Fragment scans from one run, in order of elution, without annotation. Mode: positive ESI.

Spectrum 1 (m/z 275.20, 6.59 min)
69.070;23, 79.055;25, 81.070;42, 91.055;46, 93.070;30, 95.086;28, 105.070;77, 107.086;29, 119.086;70, 131.086;31, 133.101;100, 145.101;29, 147.117;60, 275.200;71

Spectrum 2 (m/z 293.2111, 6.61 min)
67.055;37, 69.070;26, 81.070;100, 83.086;23, 93.070;31, 95.086;48, 107.085;30, 109.065;33, 109.102;26, 119.086;31, 121.101;22, 133.101;31, 147.117;22, 275.201;25

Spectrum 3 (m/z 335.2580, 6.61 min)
67.055;51, 79.055;40, 81.070;81, 93.070;77, 95.086;91, 107.086;91, 109.102;50, 119.086;56, 121.101;100, 133.101;58, 135.117;58, 147.117;41, 263.200;39, 317.248;49

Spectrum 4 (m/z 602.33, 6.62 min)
89.060;21, 90.063;3, 133.086;5, 134.090;2, 137.060;3, 163.075;6, 175.075;3, 193.049;3, 217.122;8, 235.133;18, 245.117;6, 263.128;100, 264.132;6

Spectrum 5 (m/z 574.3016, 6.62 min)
163.075;4, 217.122;8, 235.133;22, 263.128;100, 264.132;5

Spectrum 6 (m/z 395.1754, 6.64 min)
57.071;4, 69.070;3, 81.070;3, 95.086;4, 98.097;100, 99.100;3, 107.086;2, 119.086;2, 182.154;15, 311.117;52, 312.119;3, 395.172;3

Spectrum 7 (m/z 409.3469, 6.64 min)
81.070;23, 95.086;46, 105.070;17, 107.086;18, 109.101;29, 119.086;25, 121.101;25, 133.101;33, 135.117;26, 147.117;26, 161.132;16, 187.148;15, 189.164;100, 203.179;24

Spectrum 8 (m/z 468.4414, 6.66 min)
57.071;9, 62.061;34, 81.070;10, 84.081;8, 85.065;16, 89.060;20, 102.092;43, 123.117;10, 133.086;8, 311.294;90, 312.298;11, 328.321;8, 368.352;100, 369.355;16

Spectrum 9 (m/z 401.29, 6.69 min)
57.071;92, 67.055;19, 71.086;79, 81.070;42, 83.086;31, 85.102;51, 95.086;61, 97.029;100, 99.044;60, 109.029;23, 109.101;33, 127.039;31, 283.263;26, 311.294;34

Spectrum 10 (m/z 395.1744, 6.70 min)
57.070;4, 69.070;3, 81.070;4, 89.060;2, 93.070;2, 95.086;3, 98.097;100, 99.100;2, 107.086;3, 121.101;3, 182.154;16, 311.117;53, 312.119;3, 395.173;3

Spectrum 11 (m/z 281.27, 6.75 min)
55.055;33, 57.071;32, 67.055;51, 69.070;75, 81.070;94, 83.086;69, 95.086;100, 97.102;45, 107.086;24, 109.101;67, 121.101;25, 123.117;31, 133.101;29, 245.226;27

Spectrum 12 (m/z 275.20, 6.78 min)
63.954;23, 79.055;33, 81.070;32, 91.055;64, 93.070;31, 95.086;24, 105.070;98, 107.086;30, 119.086;86, 133.101;100, 145.101;30, 147.117;91, 159.117;24, 275.201;89

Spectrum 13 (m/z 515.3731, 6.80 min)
95.086;34, 107.086;28, 119.086;31, 133.101;29, 135.117;37, 147.117;35, 187.148;29, 189.164;89, 201.164;76, 203.179;37, 205.158;37, 373.273;29, 399.288;24, 469.367;100

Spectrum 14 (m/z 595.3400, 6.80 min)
480.216;21, 494.232;7, 495.240;33, 496.247;19, 497.253;3, 511.272;72, 512.275;9, 513.252;5, 513.289;5, 529.282;100, 530.285;10, 531.298;45, 532.301;5, 571.327;5

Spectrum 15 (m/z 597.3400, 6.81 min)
89.060;8, 481.220;13, 482.213;22, 496.241;25, 497.239;40, 498.244;20, 512.274;33, 513.267;76, 514.270;14, 515.273;9, 530.285;48, 531.278;100, 532.297;28, 533.295;45

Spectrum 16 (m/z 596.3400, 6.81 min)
480.216;25, 481.220;12, 494.233;7, 495.240;38, 496.245;35, 497.246;17, 511.271;78, 512.274;44, 513.268;28, 529.282;100, 530.285;57, 531.293;70, 532.301;27, 533.294;13

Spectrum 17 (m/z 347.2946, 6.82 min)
71.050;48, 81.070;76, 93.070;55, 95.086;100, 107.086;90, 109.101;88, 119.086;59, 121.101;77, 133.101;67, 135.117;68, 147.117;54, 149.132;47, 161.133;48, 163.148;53

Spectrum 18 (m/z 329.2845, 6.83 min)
81.070;79, 93.070;44, 95.086;100, 107.086;78, 109.102;86, 119.086;50, 121.101;76, 123.117;38, 133.101;52, 135.117;70, 147.117;56, 149.133;40, 161.133;61, 189.164;42

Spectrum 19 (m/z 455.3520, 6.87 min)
95.086;23, 109.101;19, 119.085;20, 121.101;21, 133.101;20, 135.117;23, 189.164;70, 207.174;95, 215.143;21, 229.159;100, 231.174;17, 233.154;44, 247.168;39, 437.340;29

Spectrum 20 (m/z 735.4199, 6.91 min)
181.071;4, 237.084;4, 253.080;6, 370.200;3, 371.208;3, 441.236;17, 457.231;100, 458.235;10, 471.210;4, 499.243;4, 513.259;5, 514.266;6, 679.357;9, 735.419;38

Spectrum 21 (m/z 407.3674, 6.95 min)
81.070;63, 95.086;100, 107.086;39, 109.101;69, 121.101;42, 123.117;42, 133.101;38, 135.117;41, 137.133;52, 147.117;35, 149.132;34, 161.132;35, 189.164;33, 407.368;32

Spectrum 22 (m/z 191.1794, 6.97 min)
55.055;5, 69.071;24, 81.070;11, 83.086;15, 93.070;18, 95.086;65, 97.102;10, 107.086;37, 109.101;37, 121.101;72, 123.117;7, 135.117;61, 149.133;16, 191.179;100

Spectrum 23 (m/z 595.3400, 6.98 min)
261.078;12, 262.086;26, 280.096;18, 281.104;14, 294.076;50, 449.234;32, 450.242;24, 451.249;24, 465.266;68, 467.283;100, 468.284;15, 491.256;14, 511.272;13, 531.298;28

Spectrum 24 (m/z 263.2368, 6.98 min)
67.055;73, 69.070;21, 81.070;100, 83.086;21, 93.070;21, 95.086;98, 107.086;18, 109.101;59, 121.101;25, 123.117;28, 133.101;19, 161.132;16, 245.226;19, 263.237;20

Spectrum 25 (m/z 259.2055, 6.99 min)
69.071;28, 71.050;23, 85.065;23, 119.086;35, 123.117;26, 133.101;23, 145.101;28, 159.117;36, 161.132;27, 171.117;18, 175.148;100, 185.133;19, 201.164;31, 259.206;38

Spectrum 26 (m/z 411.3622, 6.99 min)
81.070;42, 95.086;100, 107.086;69, 109.102;45, 119.086;25, 121.101;60, 135.117;40, 149.133;51, 161.132;28, 163.148;81, 175.148;30, 177.164;26, 189.164;42, 203.180;29

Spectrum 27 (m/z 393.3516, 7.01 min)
81.070;48, 95.086;100, 107.086;40, 109.101;58, 119.086;44, 121.101;43, 123.117;37, 133.101;26, 137.132;35, 149.132;33, 159.117;26, 163.148;29, 187.148;31, 201.164;26

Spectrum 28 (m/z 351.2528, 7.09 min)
67.055;6, 81.071;5, 93.070;27, 95.086;5, 105.070;7, 107.086;51, 109.101;7, 119.086;8, 121.065;16, 133.101;65, 135.117;24, 151.112;6, 161.096;58, 179.107;100

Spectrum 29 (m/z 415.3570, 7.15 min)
63.987;35, 69.070;54, 81.070;79, 93.070;54, 95.086;100, 107.086;61, 109.101;88, 119.086;43, 121.101;92, 123.117;36, 133.101;38, 135.117;58, 147.117;38, 149.132;46

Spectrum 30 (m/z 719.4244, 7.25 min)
94.027;1, 163.048;1, 301.178;1, 344.219;1, 370.199;8, 441.236;20, 442.238;2, 719.424;100

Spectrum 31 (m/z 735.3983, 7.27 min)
93.070;100, 95.085;87, 102.120;86, 388.256;92, 422.713;87, 483.467;90, 596.077;100, 606.970;91, 726.123;97

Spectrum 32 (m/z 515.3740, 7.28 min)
95.086;35, 107.086;24, 119.086;29, 133.102;33, 135.117;33, 147.117;27, 187.148;34, 189.164;100, 201.164;77, 203.180;44, 205.159;40, 255.211;26, 373.275;34, 469.368;93

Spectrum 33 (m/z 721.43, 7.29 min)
94.027;11, 95.086;8, 370.197;15, 371.200;32, 372.204;11, 441.236;62, 442.240;100, 443.240;30

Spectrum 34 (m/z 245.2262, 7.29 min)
81.070;21, 95.086;36, 107.086;24, 109.101;39, 121.101;28, 123.117;30, 135.117;30, 149.133;34, 161.132;28, 163.148;42, 175.148;49, 189.164;56, 203.179;24, 245.226;100

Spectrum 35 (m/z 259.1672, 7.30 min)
57.071;34, 81.070;3, 93.070;3, 119.085;3, 133.101;3, 159.117;3, 173.132;3, 175.112;11, 188.083;16, 201.163;4, 203.107;68, 204.110;4, 235.895;10, 259.168;100

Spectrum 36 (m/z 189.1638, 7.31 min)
69.070;7, 81.070;23, 91.055;8, 93.070;13, 95.086;37, 105.070;26, 107.086;24, 109.101;13, 119.086;37, 121.101;6, 133.101;60, 147.117;36, 161.132;15, 189.164;100

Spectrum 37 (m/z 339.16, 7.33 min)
132.996;16, 159.011;18, 169.032;16, 171.011;23, 172.990;21, 176.986;50, 185.027;16, 187.006;37, 189.006;18, 191.001;100, 201.022;16, 203.001;14, 205.017;24, 227.037;15

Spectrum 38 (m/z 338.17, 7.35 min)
131.000;17, 157.016;24, 167.037;18, 169.016;24, 170.995;25, 171.032;19, 174.990;56, 183.032;18, 185.011;39, 189.006;100, 191.001;28, 199.027;21, 203.021;23, 225.042;18

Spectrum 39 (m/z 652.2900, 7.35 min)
487.213;36, 488.217;22, 499.213;17, 500.221;13, 513.192;11, 517.222;26, 518.226;18, 545.246;11, 563.265;11, 564.269;11, 573.250;100, 574.253;79, 601.245;17, 602.248;14

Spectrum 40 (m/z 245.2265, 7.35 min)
81.070;36, 95.086;47, 109.101;37, 119.086;30, 121.101;38, 133.101;38, 135.117;33, 147.117;35, 149.133;38, 161.132;40, 163.148;46, 175.148;49, 189.164;49, 245.226;100

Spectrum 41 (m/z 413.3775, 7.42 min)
69.070;65, 71.086;48, 81.070;81, 95.086;89, 105.070;53, 107.086;43, 109.101;55, 121.101;44, 133.101;51, 147.117;43, 159.117;100, 161.132;48, 173.132;51, 395.367;47

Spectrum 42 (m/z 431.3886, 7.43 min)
57.071;81, 69.070;69, 71.086;63, 81.070;75, 95.086;100, 107.086;54, 109.101;61, 121.101;50, 133.101;50, 147.117;49, 159.117;82, 167.070;49, 311.294;94, 413.377;59

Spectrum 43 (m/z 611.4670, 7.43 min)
67.055;83, 79.055;45, 81.070;100, 93.070;79, 95.086;95, 107.086;60, 109.101;55, 119.086;60, 121.101;55, 133.101;57, 135.117;45, 145.101;52, 147.117;46, 159.117;53

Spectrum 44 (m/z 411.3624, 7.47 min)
69.071;26, 81.070;54, 95.086;100, 107.086;41, 109.101;57, 121.101;52, 123.117;28, 135.117;58, 149.133;37, 161.132;35, 175.148;38, 189.164;45, 203.179;28, 215.179;27

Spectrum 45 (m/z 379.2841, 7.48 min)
55.055;16, 67.055;78, 69.071;24, 79.055;18, 81.070;100, 83.086;21, 93.070;24, 95.086;92, 105.070;10, 107.086;22, 109.101;40, 121.101;17, 123.117;18, 133.101;13

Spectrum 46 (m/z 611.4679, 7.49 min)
67.055;77, 79.055;46, 81.070;100, 93.070;65, 95.086;90, 105.070;39, 107.086;58, 109.101;54, 119.086;56, 121.101;56, 133.101;56, 145.101;43, 147.117;52, 159.117;46

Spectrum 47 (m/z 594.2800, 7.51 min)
447.217;6, 459.215;3, 460.225;16, 461.232;20, 462.236;7, 473.234;3, 492.255;4, 505.219;9, 506.222;4, 533.255;100, 534.258;61, 535.260;6, 564.236;4, 594.279;51

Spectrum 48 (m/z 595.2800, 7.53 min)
448.218;4, 460.221;5, 461.228;15, 462.234;16, 463.241;4, 474.235;3, 493.258;4, 506.222;9, 507.227;3, 533.256;8, 534.257;100, 535.260;39, 565.238;4, 595.282;34

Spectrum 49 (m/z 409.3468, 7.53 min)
81.070;49, 95.086;100, 107.086;41, 109.101;91, 121.101;52, 123.117;40, 133.101;27, 135.117;36, 137.133;33, 147.117;28, 149.133;35, 161.132;27, 163.148;30, 189.164;34

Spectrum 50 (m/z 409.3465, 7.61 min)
69.070;55, 81.070;93, 83.086;40, 93.070;38, 95.086;100, 107.086;47, 109.101;91, 119.086;41, 121.101;62, 123.117;42, 135.117;38, 149.132;58, 161.132;40, 163.148;31

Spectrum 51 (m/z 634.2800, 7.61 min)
446.211;3, 447.217;7, 473.194;12, 474.202;9, 475.212;17, 487.212;9, 501.234;6, 519.240;5, 529.224;3, 533.214;7, 547.276;26, 575.265;100, 579.255;3, 607.293;8

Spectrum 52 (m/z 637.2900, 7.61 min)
447.213;6, 448.221;12, 475.206;13, 476.214;18, 488.217;10, 502.232;6, 520.240;7, 548.279;31, 549.281;13, 575.265;9, 576.268;100, 577.271;44, 580.261;5, 608.297;10

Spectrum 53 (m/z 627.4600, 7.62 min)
67.055;84, 79.055;56, 81.070;100, 89.060;69, 91.055;67, 93.070;80, 95.086;93, 105.070;45, 107.086;63, 109.102;49, 119.086;48, 121.101;49, 133.101;51, 145.101;45

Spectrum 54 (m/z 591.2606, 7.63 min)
64.017;9, 81.071;3, 95.086;3, 473.234;3, 475.249;3, 477.228;3, 487.250;6, 490.236;3, 503.210;3, 531.239;80, 532.243;17, 562.221;4, 563.259;3, 591.260;100

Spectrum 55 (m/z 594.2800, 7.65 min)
447.216;3, 459.217;2, 460.224;10, 461.231;15, 462.237;6, 473.231;2, 492.251;2, 505.218;4, 533.255;100, 534.258;62, 535.260;5, 594.279;20

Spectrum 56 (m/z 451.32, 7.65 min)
57.071;17, 71.086;18, 81.070;27, 89.060;51, 93.070;22, 95.086;24, 107.086;8, 109.101;20, 119.086;8, 135.117;17, 151.075;100, 189.091;16, 191.106;32, 451.319;8

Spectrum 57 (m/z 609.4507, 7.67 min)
57.071;59, 67.055;62, 69.071;43, 79.055;51, 81.071;100, 93.070;84, 95.086;88, 105.070;54, 107.086;53, 109.102;55, 119.086;51, 121.101;48, 133.101;62, 147.117;38

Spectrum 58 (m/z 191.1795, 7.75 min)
55.055;4, 69.071;19, 81.070;8, 83.086;11, 93.070;17, 95.086;61, 97.102;8, 107.086;29, 109.102;28, 121.101;61, 123.117;5, 135.117;51, 149.132;13, 191.179;100

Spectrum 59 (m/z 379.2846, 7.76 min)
57.071;12, 81.071;19, 93.070;32, 95.086;15, 105.070;12, 107.086;63, 109.102;16, 119.086;9, 121.065;12, 121.102;11, 133.101;68, 135.117;24, 161.096;55, 179.107;100

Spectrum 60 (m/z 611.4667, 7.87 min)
67.055;31, 81.070;44, 93.070;33, 95.086;43, 107.086;21, 109.101;24, 119.086;21, 121.101;21, 133.101;25, 147.117;22, 159.117;19, 283.263;100, 284.266;20, 311.295;20

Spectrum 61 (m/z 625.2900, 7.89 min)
460.220;6, 486.239;8, 504.249;5, 514.234;5, 518.267;5, 536.275;7, 537.279;4, 545.255;10, 546.258;100, 547.261;42, 565.275;4, 574.253;29, 575.256;14, 606.279;4

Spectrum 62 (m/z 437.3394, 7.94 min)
57.071;26, 69.070;16, 71.086;15, 81.070;23, 83.086;9, 89.060;37, 95.086;26, 107.086;21, 109.102;20, 119.086;17, 121.101;20, 133.101;21, 141.054;17, 437.340;100

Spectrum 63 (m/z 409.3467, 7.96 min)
81.070;40, 85.065;39, 95.086;100, 107.086;44, 109.101;65, 119.086;29, 121.101;52, 133.101;36, 135.117;33, 147.117;29, 149.132;25, 161.132;28, 189.164;47, 203.179;28

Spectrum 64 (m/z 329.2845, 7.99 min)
69.070;46, 81.070;80, 93.070;39, 95.086;100, 107.086;59, 109.101;100, 119.086;45, 121.101;53, 123.117;47, 147.117;41, 149.133;38, 161.132;44, 163.148;38, 311.273;35

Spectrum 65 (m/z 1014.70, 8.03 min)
1013.698;97, 1014.701;100

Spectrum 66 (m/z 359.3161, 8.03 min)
55.055;9, 57.034;10, 57.071;100, 67.055;19, 69.071;17, 71.086;91, 81.071;34, 83.086;20, 85.102;53, 95.086;53, 97.102;21, 109.102;25, 111.117;8, 123.117;11

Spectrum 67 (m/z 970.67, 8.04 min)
969.670;100, 970.673;99

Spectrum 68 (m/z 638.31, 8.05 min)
459.213;8, 473.233;23, 474.237;11, 485.233;12, 486.246;7, 503.245;8, 515.243;6, 531.230;8, 549.286;7, 550.290;6, 559.270;100, 560.273;64, 587.264;18, 588.268;13

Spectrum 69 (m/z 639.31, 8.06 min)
460.217;6, 473.231;8, 474.236;20, 475.242;6, 486.238;11, 504.247;8, 516.246;5, 532.247;7, 550.290;6, 559.271;8, 560.273;100, 561.277;40, 588.268;20, 589.271;9

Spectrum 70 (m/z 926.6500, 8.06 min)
96.775;1, 926.646;100

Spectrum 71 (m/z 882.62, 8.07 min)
881.615;100, 882.619;94

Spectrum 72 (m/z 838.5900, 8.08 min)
837.590;100, 838.593;90

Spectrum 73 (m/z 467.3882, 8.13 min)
69.070;14, 81.070;71, 93.070;12, 95.086;100, 105.070;13, 107.086;24, 109.101;40, 121.101;24, 123.117;38, 133.101;18, 135.117;21, 137.132;83, 147.117;13, 149.132;17

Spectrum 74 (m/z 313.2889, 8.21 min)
69.071;41, 81.070;45, 95.086;73, 109.101;65, 121.101;44, 123.117;36, 161.132;45, 163.148;40, 175.148;45, 189.164;41, 203.179;43, 229.195;53, 231.211;84, 313.289;100

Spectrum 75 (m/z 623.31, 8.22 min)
460.221;7, 461.229;13, 462.236;17, 463.240;4, 474.238;5, 488.253;4, 534.255;13, 535.256;4, 561.288;7, 562.289;100, 563.292;34, 594.276;10, 595.279;4, 623.313;16

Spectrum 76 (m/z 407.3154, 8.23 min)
91.055;4, 93.070;17, 105.070;4, 107.086;40, 109.101;4, 121.065;13, 133.101;53, 135.117;19, 137.060;4, 151.111;4, 161.096;50, 179.107;100, 180.110;6, 197.117;4

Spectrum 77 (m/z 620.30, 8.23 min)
433.239;2, 459.217;8, 460.224;8, 461.233;13, 473.234;5, 487.253;3, 505.218;3, 519.233;3, 533.251;12, 547.270;2, 561.286;100, 575.265;3, 593.273;9

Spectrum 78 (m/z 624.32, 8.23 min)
461.228;8, 462.234;14, 463.239;13, 475.241;5, 489.258;3, 534.254;4, 535.258;13, 561.287;5, 562.291;14, 563.293;100, 564.296;27, 595.279;10, 596.283;3, 624.316;15

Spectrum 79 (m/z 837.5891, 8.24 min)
81.070;1, 837.588;100

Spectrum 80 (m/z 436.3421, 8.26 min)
57.071;13, 71.086;16, 89.060;2, 149.023;100, 150.027;4, 167.034;4

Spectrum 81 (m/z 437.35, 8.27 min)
57.071;14, 71.086;15, 89.060;2, 149.023;100, 150.027;12, 167.034;3

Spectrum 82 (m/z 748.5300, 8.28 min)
236.151;1, 463.249;4, 464.257;1, 748.526;100

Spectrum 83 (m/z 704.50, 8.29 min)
64.015;2, 89.060;1, 419.226;3, 420.230;1, 704.500;100

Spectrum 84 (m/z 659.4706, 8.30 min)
81.070;1, 375.199;3, 376.203;1, 659.470;100

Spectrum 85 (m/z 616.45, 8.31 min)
331.173;3, 332.175;1, 616.448;100

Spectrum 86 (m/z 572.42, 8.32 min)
287.146;3, 288.150;1, 572.421;100

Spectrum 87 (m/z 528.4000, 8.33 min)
63.924;3, 243.120;3, 528.395;100

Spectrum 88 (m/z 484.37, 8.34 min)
95.086;1, 199.094;2, 484.369;100

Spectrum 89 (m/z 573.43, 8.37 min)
81.071;1, 95.086;1, 287.147;1, 288.150;1, 573.432;100

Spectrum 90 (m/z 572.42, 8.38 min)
81.070;1, 89.060;2, 109.102;1, 287.146;3, 572.421;100

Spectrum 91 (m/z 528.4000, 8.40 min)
63.919;2, 63.923;3, 89.060;2, 243.120;2, 528.395;100

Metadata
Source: Euphorbiaceae
Instrument: Q-Exactive Plus
Preparation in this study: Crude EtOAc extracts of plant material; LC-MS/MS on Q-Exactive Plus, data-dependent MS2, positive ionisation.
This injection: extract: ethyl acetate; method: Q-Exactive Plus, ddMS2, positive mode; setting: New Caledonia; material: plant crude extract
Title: New Caledonian Euphorbiaceae part2
MassIVE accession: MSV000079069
